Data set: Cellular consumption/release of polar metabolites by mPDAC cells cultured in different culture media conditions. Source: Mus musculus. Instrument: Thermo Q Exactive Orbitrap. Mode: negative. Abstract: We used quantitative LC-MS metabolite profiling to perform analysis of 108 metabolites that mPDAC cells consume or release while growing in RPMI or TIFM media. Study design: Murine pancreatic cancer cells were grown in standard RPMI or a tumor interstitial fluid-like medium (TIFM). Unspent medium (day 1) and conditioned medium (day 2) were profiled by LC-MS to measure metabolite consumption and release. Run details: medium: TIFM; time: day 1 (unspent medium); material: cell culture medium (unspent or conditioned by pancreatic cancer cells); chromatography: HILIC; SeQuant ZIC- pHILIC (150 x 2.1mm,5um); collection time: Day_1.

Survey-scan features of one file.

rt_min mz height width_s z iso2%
1.91 669.483 1.9e5 15 - -
1.91 353.219 1.6e5 19 - -
1.91 206.202 1.4e5 10 - -
1.91 411.496 1.4e5 19 - -
1.91 261.006 1.4e5 10 - -
1.91 313.081 1.3e5 12 - -
1.91 109.795 1.3e5 17 - -
1.91 206.206 1.1e5 8 - -
1.91 125.903 9.8e4 7 - -
1.93 662.404 2.6e5 15 - -
1.93 881.679 2.3e5 19 - -
1.93 327.236 2.0e5 9 - -
1.93 410.225 1.7e5 19 - -
1.93 173.091 1.6e5 16 - -
1.93 245.159 1.5e5 17 - -
1.93 188.418 1.5e5 19 - -
1.93 176.458 1.5e5 16 - -
1.93 92.470 1.5e5 21 - -
1.93 340.961 1.4e5 10 - -
1.93 279.235 1.4e5 14 - -
1.93 168.751 1.4e5 20 - -
1.93 184.704 1.4e5 19 - -
1.93 751.635 1.3e5 20 - -
1.93 301.905 1.3e5 16 - -
1.93 146.693 1.3e5 15 - -
1.93 136.086 1.3e5 17 - -
1.93 107.594 1.3e5 19 - -
1.93 312.354 1.3e5 16 - -
1.93 149.316 1.3e5 19 - -
1.93 119.313 1.2e5 20 - -
1.93 89.206 1.2e5 17 - -
1.93 165.602 1.2e5 20 - -
1.93 464.162 1.2e5 9 - -
1.93 115.603 1.2e5 20 - -
1.93 99.418 1.1e5 17 - -
1.93 436.951 1.1e5 17 - -
1.93 237.873 1.1e5 22 - -
1.93 94.773 1.1e5 21 - -
1.93 121.884 1.0e5 17 - -
1.93 82.637 1.0e5 20 - -
1.93 71.795 1.0e5 12 - -
1.93 117.436 1.0e5 7 - -
1.93 81.197 1.0e5 17 - -
1.93 105.986 9.9e4 14 - -
1.93 74.219 7.3e4 13 - -
1.95 523.372 2.4e5 16 - -
1.95 297.246 2.1e5 15 - -
1.95 159.409 1.9e5 22 - -
1.95 350.363 1.7e5 19 - -
1.95 188.413 1.6e5 8 - -
1.95 221.008 1.5e5 14 - -
1.95 230.306 1.3e5 13 - -
1.95 197.527 1.3e5 19 - -
1.95 360.120 1.3e5 20 - -
1.95 93.007 1.3e5 16 - -
1.95 299.262 1.2e5 14 - -
1.95 97.521 1.1e5 10 - -
1.95 179.925 1.1e5 13 - -
1.95 209.605 1.1e5 10 - -
1.95 108.137 1.1e5 20 - -
1.95 121.235 8.9e4 20 - -
1.95 98.813 8.5e4 19 - -
1.97 712.586 2.7e5 15 - -
1.97 865.180 2.6e5 12 - -
1.97 655.467 2.6e5 15 1 -
1.97 353.203 2.4e5 15 - -
1.97 457.230 2.2e5 22 - -
1.97 662.394 2.1e5 15 - -
1.97 875.669 2.0e5 22 - -
1.97 782.682 1.7e5 13 - -
1.97 638.234 1.6e5 9 - -
1.97 433.159 1.5e5 17 - -
1.97 192.245 1.5e5 16 - -
1.97 138.020 1.5e5 15 - -
1.97 74.210 1.4e5 17 - -
1.97 742.617 1.4e5 19 - -
1.97 85.193 1.4e5 6 - -
1.97 256.743 1.3e5 20 - -
1.97 184.706 1.3e5 8 - -
1.97 92.471 1.3e5 16 - -
1.97 115.967 1.3e5 13 - -
1.97 158.589 1.2e5 12 - -
1.97 74.173 1.2e5 13 - -
1.97 88.799 1.1e5 17 - -
1.97 155.718 1.1e5 13 - -
1.97 133.802 1.1e5 16 - -
1.97 80.141 1.1e5 19 - -
1.97 85.171 1.1e5 16 - -
1.97 79.106 1.0e5 22 - -
1.97 74.222 9.9e4 8 - -
1.97 97.989 8.6e4 22 - -
1.97 82.274 8.4e4 13 - -
1.97 74.193 7.9e4 16 - -
1.99 321.177 2.5e5 14 - -
1.99 271.289 2.4e5 17 - -
1.99 700.444 2.4e5 13 - -
1.99 613.548 2.1e5 12 - -
1.99 159.529 2.0e5 10 - -
1.99 232.613 1.8e5 15 - -
1.99 250.852 1.7e5 21 - -
1.99 294.401 1.7e5 17 - -
1.99 384.523 1.6e5 19 - -
1.99 340.993 1.6e5 15 - -
1.99 162.539 1.4e5 13 - -
1.99 205.874 1.4e5 9 - -
1.99 211.733 1.3e5 15 - -
1.99 144.137 1.3e5 19 - -
1.99 133.056 1.3e5 17 - -
1.99 160.540 1.2e5 7 - -
1.99 119.946 1.1e5 19 - -
1.99 541.274 1.1e5 9 - -
1.99 150.204 1.1e5 13 - -
1.99 96.010 1.0e5 16 - -
1.99 77.288 9.5e4 9 - -
1.99 112.053 8.8e4 12 - -
1.99 140.835 8.6e4 12 - -
2.01 255.269 2.7e5 21 - -
2.01 303.236 2.4e5 17 - -
2.01 255.257 2.3e5 17 - -
2.01 301.241 2.2e5 13 - -
2.01 865.160 1.8e5 10 - -
2.01 640.406 1.8e5 9 - -
2.01 401.312 1.7e5 24 - -
2.01 216.296 1.5e5 20 - -
2.01 403.311 1.3e5 14 - -
2.01 317.322 1.3e5 20 - -
2.01 859.703 1.2e5 21 - -
2.01 130.846 1.1e5 23 - -
2.01 264.925 1.0e5 8 - -
2.01 81.553 9.0e4 24 - -
2.01 86.022 8.8e4 21 - -
2.01 84.871 8.0e4 5 - -
2.03 585.515 2.1e5 14 - -
2.03 128.692 1.5e5 20 - -
2.03 254.238 1.3e5 12 - -
2.03 269.273 1.2e5 9 - -
2.03 72.391 1.1e5 15 - -
2.03 96.133 1.1e5 13 - -
2.03 906.710 1.1e5 14 - -
2.03 188.095 1.1e5 13 - -
2.03 287.176 1.1e5 22 - -
2.03 73.602 1.0e5 13 - -
2.03 152.012 8.5e4 8 - -
2.04 413.201 2.6e5 16 - -
2.04 248.082 2.2e5 10 - -
2.04 283.140 2.0e5 15 - -
2.04 291.082 1.6e5 9 - -
2.04 255.205 1.5e5 12 - -
2.04 166.959 1.1e5 10 - -
2.04 340.779 9.1e4 12 - -
2.04 74.213 8.8e4 12 - -
2.04 117.436 6.9e4 7 - -
2.06 355.269 1.7e5 12 - -
2.08 199.172 2.6e5 13 - -
2.08 212.981 2.3e5 7 - -
2.08 169.100 1.8e5 19 - -
2.08 168.991 1.5e5 7 - -
2.10 255.192 1.9e5 12 - -
2.10 553.739 1.4e5 7 - -
2.10 159.525 1.3e5 9 - -
2.10 668.101 1.3e5 16 - -
2.10 377.204 9.4e4 7 - -
2.10 248.583 8.5e4 10 - -
2.10 87.592 6.9e4 7 - -
2.10 90.446 5.7e4 7 - -
2.12 159.465 2.2e5 8 - -
2.12 229.056 1.9e5 9 - -
2.12 637.852 1.8e5 12 - -
2.12 124.008 1.7e5 12 - -
2.12 451.258 1.5e5 19 - -
2.12 80.012 1.2e5 144 - -
2.12 255.209 1.1e5 7 - -
2.12 188.428 5.8e4 7 - -
2.14 423.956 2.0e5 8 - -
2.14 523.382 9.6e4 8 - -
2.14 506.351 7.9e4 6 - -
2.14 376.255 7.5e4 8 - -
2.14 74.215 5.3e4 7 - -
2.14 85.176 4.8e4 9 - -
2.16 165.042 1.9e5 12 - -
2.16 91.041 1.0e5 15 - -
2.16 181.056 8.7e4 7 - -
2.16 205.874 6.3e4 6 - -
2.16 271.319 5.8e4 11 - -
2.16 141.925 4.5e4 19 - -
2.18 499.359 1.5e5 18 - -
2.18 518.346 6.5e4 7 - -
2.18 375.268 5.4e4 13 - -
2.20 582.346 1.5e5 14 - -
2.22 217.054 1.7e5 8 - -
2.22 281.062 6.9e4 13 - -
2.22 188.095 6.3e4 26 - -
2.22 586.767 5.8e4 9 - -
2.22 85.200 5.4e4 7 - -
2.22 98.815 5.4e4 7 - -
2.22 149.317 4.6e4 13 - -
2.22 118.994 4.5e4 59 - -
2.22 501.374 4.4e4 11 - -
2.24 230.999 2.7e5 9 - -
2.24 220.064 1.3e5 8 - -
